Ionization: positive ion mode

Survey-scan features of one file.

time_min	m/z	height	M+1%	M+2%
17.70	578.508	7.5e1	-	-
17.70	469.894	7.3e1	-	-
17.70	401.913	6.2e1	-	-
17.70	1246.641	5.6e1	-	-
17.70	716.609	5.5e1	-	-
17.70	1074.640	4.6e1	-	-
17.70	577.491	4.6e1	-	-
17.70	1142.624	4.2e1	-	-
17.70	726.607	3.5e1	-	-
17.70	703.820	3.3e1	-	-
17.70	1346.572	2.9e1	-	-
17.70	1174.550	1.6e1	-	-
17.70	505.403	1.5e1	-	-
17.71	1042.709	8.4e1	27	-
17.71	694.604	7.1e1	-	-
17.71	741.818	6.1e1	-	-
17.71	1178.664	5.8e1	-	-
17.71	663.590	5.6e1	-	-
17.71	870.705	5.6e1	-	-
17.71	666.756	4.9e1	-	-
17.71	1013.714	3.7e1	-	-
17.71	1149.680	3.4e1	-	-
17.71	1113.617	1.8e1	-	-
17.72	590.516	7.7e1	-	-
17.72	1110.687	6.8e1	-	-
17.72	607.543	6.0e1	-	-
17.72	616.516	6.0e1	-	-
17.72	1314.588	4.4e1	-	-
17.72	671.570	3.8e1	-	-
17.72	1450.552	2.3e1	-	-
17.72	1414.532	2.1e1	-	-
17.72	652.596	7.5e1	-	-
17.72	734.718	7.0e1	-	-
17.72	550.484	6.5e1	-	-
17.72	605.851	5.8e1	-	-
17.72	686.582	5.3e1	-	-
17.72	673.572	4.7e1	-	-
17.72	575.483	3.9e1	-	-
17.72	572.466	3.6e1	-	-
17.72	242.915	3.6e1	-	-
